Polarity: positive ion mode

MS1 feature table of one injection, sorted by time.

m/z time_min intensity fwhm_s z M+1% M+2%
275.198 10.73 3.9e1 4 - - -
115.968 10.75 2.1e1 6 - - -
540.294 10.75 1.9e1 7 - - -
286.116 10.75 1.3e1 4 - - -
572.234 10.75 1.2e1 2 - - -
452.241 10.76 5.4e1 5 1 20 -
412.198 10.76 3.2e1 3 - - -
117.951 10.76 9.5e0 4 - - -
494.314 10.77 1.4e1 5 - - -
112.516 10.77 1.4e1 8 - - -
139.987 10.78 3.1e1 4 - - -
112.963 10.78 1.2e1 5 - - -
494.314 10.79 1.4e1 5 - - -
258.887 10.79 9.5e0 5 - - -
130.966 10.80 3.6e1 15 - - -
115.963 10.80 2.1e1 3 - - -
111.985 10.81 1.9e1 8 - - -
110.016 10.82 3.7e1 7 - - -
241.881 10.83 1.3e1 4 - - -
128.951 10.84 4.1e1 15 - - -
158.007 10.84 2.9e1 4 - - -
101.074 10.87 1.4e1 4 - - -
100.012 10.89 1.2e1 7 - - -
143.961 10.91 2.4e1 15 - - -
140.995 10.91 1.7e1 9 - - -
112.516 10.93 1.6e1 7 - - -
140.991 10.93 1.5e1 4 - - -
130.013 10.93 1.1e1 4 - - -
158.002 10.95 2.3e1 9 - - -
241.886 10.96 1.9e1 6 - - -
154.988 10.97 1.4e1 4 - - -
112.957 10.97 1.0e1 5 - - -
135.116 10.97 9.6e0 4 - - -
577.274 11.00 5.6e1 5 1 30 -
141.960 11.00 4.1e1 9 - - -
143.965 11.00 2.0e1 4 - - -
208.096 11.00 1.2e1 4 - - -
348.137 11.01 5.0e1 4 - - -
330.136 11.01 2.9e1 4 - - -
607.325 11.01 1.4e1 3 - - -
646.353 11.01 1.3e1 3 - - -
347.184 11.01 1.2e1 4 - - -
351.148 11.02 5.3e1 4 - - -
331.141 11.02 5.0e1 4 - - -
141.964 11.03 5.0e1 3 - - -
595.292 11.03 2.7e1 5 - - -
353.141 11.03 2.0e1 2 - - -
111.983 11.05 2.0e1 6 - - -
130.009 11.05 1.6e1 5 - - -
186.963 11.06 3.6e1 20 - - -
157.996 11.06 1.9e1 6 - - -
113.965 11.07 4.8e1 7 - - -
110.019 11.08 4.1e1 28 - - -
430.886 11.08 2.6e1 5 - - -
775.430 11.09 2.8e1 11 - - -
115.967 11.09 2.6e1 4 - - -
241.881 11.10 1.5e1 5 - - -
300.980 11.10 1.2e1 4 - - -
130.966 11.12 2.9e1 9 - - -
115.964 11.12 2.7e1 28 - - -
101.072 11.12 1.0e1 13 - - -
141.961 11.13 4.5e1 7 - - -
184.989 11.13 2.1e1 4 - - -
140.998 11.13 1.2e1 6 - - -
757.418 11.14 1.3e1 5 - - -
300.973 11.15 1.8e1 5 - - -
543.215 11.15 1.1e1 4 - - -
558.168 11.16 5.9e1 6 - - -
1010.518 11.16 5.6e1 4 - - -
561.173 11.16 5.6e1 5 - - -
559.174 11.16 4.8e1 5 - - -
467.115 11.16 2.5e1 4 - - -
563.172 11.16 2.3e1 5 - - -
1011.483 11.16 1.6e1 5 - - -
156.985 11.16 1.0e1 6 - - -
982.521 11.17 3.0e1 3 1 73 -
1063.430 11.17 2.3e1 4 - - -
267.158 11.17 1.4e1 3 - - -
241.197 11.18 1.3e1 5 - - -
182.969 11.20 1.5e1 3 - - -
113.016 11.20 1.3e1 13 - - -
117.961 11.20 1.3e1 8 - - -
775.416 11.21 2.2e1 5 - - -
111.985 11.21 1.6e1 4 - - -
112.518 11.21 1.3e1 8 - - -
111.520 11.23 3.1e1 19 - - -
494.322 11.23 2.4e1 4 - - -
128.949 11.23 2.3e1 3 - - -
577.235 11.23 2.0e1 3 - - -
130.009 11.23 1.3e1 8 - - -
338.287 11.24 1.8e1 4 - - -
291.200 11.25 5.0e1 6 - - -
113.962 11.25 4.0e1 10 - - -
471.150 11.25 1.5e1 4 - - -
601.248 11.26 2.1e1 3 - - -
154.989 11.28 1.4e1 3 - - -
113.965 11.29 4.6e1 16 - - -
620.257 11.29 2.3e1 5 - - -
412.208 11.30 5.7e1 6 - - -
288.633 11.30 3.3e1 3 - - -
548.799 11.30 1.9e1 2 - - -
546.783 11.30 1.8e1 4 - - -
278.623 11.30 1.7e1 3 - - -
184.071 11.30 1.5e1 7 - - -
287.122 11.30 1.2e1 5 - - -
542.312 11.31 4.6e1 5 - - -
184.080 11.31 1.5e1 4 - - -
603.224 11.31 1.6e1 5 - - -
596.306 11.32 4.4e1 6 - - -
637.203 11.33 4.8e1 5 - - -
111.519 11.33 2.4e1 8 - - -
632.194 11.34 6.2e1 5 - - -
634.189 11.34 3.2e1 5 - - -
602.266 11.34 1.4e1 6 - - -
775.430 11.36 2.1e1 12 - - -
128.954 11.37 2.7e1 12 - - -
112.515 11.37 1.4e1 9 - - -
498.322 11.38 2.6e1 6 - - -
140.995 11.38 2.0e1 4 - - -
337.275 11.39 5.9e1 7 - - -
560.379 11.39 5.8e1 6 - - -
546.354 11.39 5.0e1 6 - - -
544.264 11.39 2.0e1 4 - - -
553.273 11.39 1.5e1 3 - - -
506.270 11.39 1.3e1 4 - - -
568.227 11.40 3.5e1 5 - - -
701.373 11.41 2.7e1 4 - - -
263.236 11.41 2.0e1 3 - - -
130.009 11.41 1.2e1 6 - - -
112.519 11.42 1.7e1 7 - - -
275.203 11.42 2.2e1 4 - - -
309.205 11.42 1.1e1 3 - - -
111.517 11.43 2.3e1 4 - - -
143.965 11.43 2.0e1 5 - - -
113.013 11.43 1.8e1 10 - - -
500.270 11.45 1.7e1 3 - - -
141.959 11.46 4.8e1 24 - - -
154.970 11.47 9.5e0 5 - - -
186.964 11.48 2.7e1 4 - - -
130.967 11.48 2.2e1 13 - - -
532.213 11.48 1.5e1 7 - - -
350.301 11.48 1.4e1 5 - - -
558.169 11.49 5.7e1 9 - - -
561.182 11.49 5.6e1 4 - - -
1010.522 11.49 3.4e1 4 - - -
533.221 11.49 1.3e1 6 - - -
559.169 11.50 5.4e1 5 - - -
229.048 11.50 4.7e1 5 - - -
471.141 11.50 4.4e1 4 - - -
241.196 11.50 3.5e1 5 - - -
413.215 11.50 2.8e1 3 - - -
467.116 11.50 2.5e1 7 - - -
111.520 11.50 2.3e1 5 - - -
540.750 11.50 2.1e1 4 - - -
392.178 11.50 2.0e1 6 - - -
1064.420 11.50 1.9e1 4 - - -
1009.494 11.51 6.5e1 5 - - -
259.207 11.51 6.3e1 4 - - -
1011.519 11.51 5.6e1 3 - - -
985.540 11.51 4.9e1 5 - - -
529.238 11.51 4.6e1 5 - - -
469.118 11.51 4.3e1 3 - - -
1065.430 11.51 4.0e1 4 1 46 64
528.249 11.51 2.6e1 7 - - -
302.981 11.51 1.8e1 6 - - -
997.618 11.52 3.0e1 4 - - -
410.195 11.52 2.0e1 5 - - -
473.149 11.52 1.6e1 4 - - -
100.009 11.52 1.1e1 5 - - -
490.231 11.52 1.0e1 4 - - -
529.249 11.53 5.1e1 4 - - -
139.991 11.53 3.0e1 6 - - -
620.246 11.53 1.0e1 3 - - -
1026.593 11.54 3.8e1 3 - - -
287.629 11.55 5.0e1 3 - - -
522.792 11.55 1.6e1 5 - - -
540.257 11.55 1.2e1 7 - - -
412.207 11.56 6.2e1 6 - - -
545.789 11.56 4.5e1 4 - - -
288.631 11.56 3.8e1 5 - - -
165.991 11.56 1.0e1 3 - - -
546.794 11.57 3.6e1 4 - - -
548.788 11.57 2.5e1 3 - - -
575.254 11.57 1.7e1 5 - - -
1051.619 11.58 3.5e1 3 - - -
544.781 11.59 2.3e1 3 - - -
130.964 11.59 2.6e1 3 - - -
634.199 11.59 2.0e1 5 - - -
144.986 11.59 1.1e1 3 - - -
130.009 11.60 1.4e1 7 - - -
158.963 11.61 5.7e1 23 - - -
635.199 11.61 5.6e1 4 1 47 45
632.192 11.61 2.6e1 4 - - -
143.963 11.61 2.3e1 4 - - -
337.269 11.62 4.8e1 3 - - -
633.186 11.62 4.2e1 6 - - -
406.173 11.62 1.8e1 7 - - -
543.770 11.63 4.0e1 4 - - -
568.231 11.64 6.6e1 5 - - -
1051.601 11.64 5.5e1 4 - - -
243.212 11.64 4.1e1 6 - - -
515.315 11.64 3.9e1 6 - - -
286.119 11.64 3.1e1 3 - - -
569.236 11.64 5.8e1 6 1 44 63
553.265 11.64 3.5e1 8 - - -
498.316 11.64 2.7e1 5 - - -
101.070 11.64 1.3e1 3 - - -
139.988 11.66 4.2e1 8 - - -
112.515 11.66 1.6e1 9 - - -
186.961 11.67 3.0e1 12 - - -
478.293 11.67 1.8e1 8 - - -
100.014 11.67 1.2e1 6 - - -
154.989 11.69 2.2e1 5 - - -
158.003 11.70 2.1e1 3 - - -
117.963 11.70 1.4e1 4 - - -
619.284 11.70 1.8e1 5 - - -
130.967 11.71 2.1e1 20 - - -
313.259 11.71 1.6e1 5 - - -
241.882 11.71 1.5e1 9 - - -
139.988 11.73 4.2e1 5 - - -
140.957 11.74 1.2e1 3 - - -
350.163 11.75 1.0e1 3 - - -
141.961 11.76 4.9e1 12 - - -
113.964 11.76 4.8e1 33 - - -
140.999 11.78 2.1e1 3 - - -
165.993 11.80 1.7e1 6 - - -
113.019 11.81 1.7e1 7 - - -
335.150 11.81 3.3e1 6 - - -
115.965 11.81 3.0e1 38 - - -
101.073 11.81 1.4e1 12 - - -
128.949 11.82 2.4e1 5 - - -
333.156 11.82 1.8e1 3 - - -
524.276 11.83 1.3e1 2 - - -
141.985 11.84 2.2e1 3 - - -
337.279 11.84 1.6e1 6 - - -
454.298 11.85 5.5e1 7 - - -
494.326 11.85 1.6e1 4 - - -
140.992 11.86 2.9e1 5 - - -
143.959 11.89 2.3e1 7 - - -
130.010 11.89 1.3e1 11 - - -
117.960 11.90 1.2e1 8 - - -
158.963 11.91 4.8e1 3 - - -
113.013 11.91 1.8e1 6 - - -
241.892 11.91 1.9e1 8 - - -
471.248 11.92 4.3e1 6 - - -
507.269 11.93 6.7e1 5 - - -
415.227 11.93 3.7e1 6 - - -
336.257 11.95 5.7e1 3 - - -
469.145 11.95 1.3e1 5 - - -
486.141 11.95 1.2e1 5 - - -
261.224 11.96 4.0e1 5 - - -
112.518 11.96 1.7e1 8 - - -
455.223 11.96 1.6e1 4 - - -
111.520 11.97 3.3e1 23 - - -
616.457 11.97 4.7e1 4 - - -
513.407 11.98 1.0e1 3 - - -
511.370 11.99 2.3e1 4 - - -
490.335 11.99 1.6e1 4 - - -
128.949 12.00 2.3e1 10 - - -
555.408 12.00 1.6e1 4 - - -
371.279 12.01 2.1e1 4 - - -
165.989 12.01 1.1e1 4 - - -
141.965 12.02 4.4e1 3 - - -
130.965 12.02 1.9e1 6 - - -
512.406 12.02 3.2e1 4 - - -
184.990 12.02 3.0e1 9 - - -
112.516 12.02 1.9e1 7 - - -
499.409 12.02 1.5e1 4 - - -
151.089 12.02 1.4e1 4 - - -
243.884 12.02 1.3e1 6 - - -
349.303 12.03 2.1e1 3 - - -
573.429 12.03 1.2e1 2 - - -
467.357 12.04 6.1e1 6 - - -
533.365 12.04 4.2e1 5 - - -
529.424 12.04 3.7e1 4 - - -
542.418 12.04 3.7e1 3 - - -
556.438 12.04 2.1e1 5 - - -
498.394 12.05 6.3e1 5 - - -
143.963 12.05 3.4e1 12 - - -
438.370 12.05 2.0e1 3 - - -
482.397 12.05 1.4e1 4 - - -
505.303 12.05 1.2e1 7 - - -
490.350 12.06 2.1e1 3 - - -
394.342 12.07 2.1e1 3 - - -
461.304 12.07 1.2e1 6 - - -
158.963 12.09 5.7e1 15 - - -
158.003 12.09 2.0e1 2 - - -
352.306 12.10 4.6e1 5 - - -
358.269 12.10 4.4e1 4 1 20 -
397.343 12.10 4.2e1 7 - - -
111.518 12.10 3.1e1 4 - - -
459.328 12.10 2.8e1 7 - - -
140.998 12.10 2.1e1 4 - - -
373.243 12.10 1.3e1 3 - - -
393.322 12.12 2.8e1 9 - - -
580.290 12.12 1.4e1 4 - - -
139.988 12.13 4.8e1 24 - - -
243.883 12.13 1.2e1 5 - - -
484.373 12.13 2.4e1 4 - - -
130.970 12.13 1.2e1 4 - - -
143.961 12.15 2.9e1 4 - - -
241.885 12.16 1.9e1 8 - - -
436.277 12.17 4.2e1 6 - - -
349.290 12.17 4.1e1 3 - - -
100.011 12.18 1.3e1 24 - - -
296.139 12.19 1.4e1 5 - - -
297.137 12.19 1.5e1 5 - - -
161.095 12.19 1.2e1 5 - - -
597.294 12.20 4.6e1 6 1 52 -
371.274 12.20 4.3e1 4 - - -
349.297 12.21 4.4e1 4 - - -
580.301 12.21 3.2e1 4 - - -
305.274 12.22 2.1e1 5 - - -
393.315 12.22 2.1e1 9 - - -
395.357 12.22 1.4e1 8 - - -
223.983 12.22 1.3e1 3 - - -
493.304 12.22 1.2e1 5 - - -
537.313 12.23 1.2e1 3 - - -
158.963 12.24 5.0e1 3 - - -
139.990 12.24 4.7e1 6 - - -
458.344 12.24 1.1e1 2 - - -
532.372 12.24 3.1e1 6 - - -
488.351 12.24 2.5e1 3 - - -
295.227 12.24 1.5e1 3 - - -
327.250 12.25 2.0e1 11 - - -
424.356 12.26 1.0e1 3 - - -
130.968 12.27 1.9e1 11 - - -
113.963 12.28 3.5e1 6 - - -
117.960 12.28 1.1e1 15 - - -
444.340 12.29 2.0e1 3 - - -
433.238 12.30 3.9e1 5 - - -
261.224 12.31 1.4e1 4 - - -
111.973 12.31 1.0e1 5 - - -
184.986 12.33 3.8e1 16 - - -
335.256 12.34 6.2e1 5 - - -
186.980 12.34 2.2e1 6 - - -
401.292 12.34 1.0e1 4 - - -
158.963 12.35 4.9e1 18 - - -
140.958 12.35 1.2e1 5 - - -
410.334 12.35 1.1e1 4 - - -
113.964 12.35 3.7e1 27 - - -
143.963 12.36 5.1e1 14 - - -
128.951 12.38 2.3e1 9 - - -
141.958 12.39 3.6e1 9 - - -
241.886 12.39 2.8e1 3 - - -
113.015 12.39 2.5e1 16 - - -
140.996 12.41 3.0e1 8 - - -
335.263 12.41 6.2e1 13 - - -
415.319 12.41 1.2e1 6 - - -
111.520 12.42 4.1e1 39 - - -
101.072 12.44 1.4e1 13 - - -
141.986 12.46 2.8e1 5 - - -
145.956 12.46 1.7e1 8 - - -
481.300 12.47 1.5e1 5 - - -
117.964 12.47 1.5e1 2 - - -
600.455 12.48 1.3e1 4 - - -
140.992 12.49 2.7e1 4 - - -
158.002 12.50 1.9e1 17 - - -
141.962 12.51 4.9e1 4 - - -
165.988 12.51 1.7e1 7 - - -
144.980 12.52 1.1e1 5 - - -
349.296 12.52 1.1e1 6 - - -
138.980 12.52 1.1e1 5 - - -
101.067 12.53 1.2e1 4 - - -
556.435 12.55 2.5e1 12 - - -
513.412 12.57 1.5e1 4 - - -
149.022 12.57 3.3e1 3 - - -
115.963 12.57 2.8e1 6 - - -
241.887 12.57 1.9e1 5 - - -
100.013 12.57 1.9e1 10 - - -
415.218 12.57 1.0e1 4 - - -
468.388 12.58 3.6e1 4 - - -
335.267 12.58 2.2e1 5 - - -
223.990 12.59 1.8e1 3 - - -
142.993 12.59 1.1e1 3 - - -
184.989 12.60 3.7e1 11 - - -
517.367 12.60 2.2e1 6 - - -
518.377 12.61 1.3e1 6 - - -
139.988 12.62 6.2e1 22 - - -
241.892 12.62 1.8e1 3 - - -
137.970 12.62 1.5e1 4 - - -
512.412 12.63 4.6e1 14 - - -
469.397 12.63 1.2e1 5 - - -
100.509 12.63 4.7e1 53 - - -
468.384 12.66 4.3e1 9 - - -
145.953 12.67 1.9e1 6 - - -
184.987 12.68 4.2e1 6 - - -
241.883 12.68 2.6e1 4 - - -
451.367 12.68 1.8e1 3 - - -
158.962 12.69 3.8e1 9 - - -
137.966 12.69 1.5e1 5 - - -
407.331 12.70 2.5e1 4 - - -
128.953 12.70 1.9e1 4 - - -
243.888 12.70 1.9e1 6 - - -
140.955 12.71 1.8e1 3 - - -
101.071 12.71 1.4e1 17 - - -
474.333 12.72 1.7e1 4 - - -
313.909 12.72 1.6e1 6 - - -
158.000 12.74 1.8e1 7 - - -
144.983 12.74 1.3e1 14 - - -
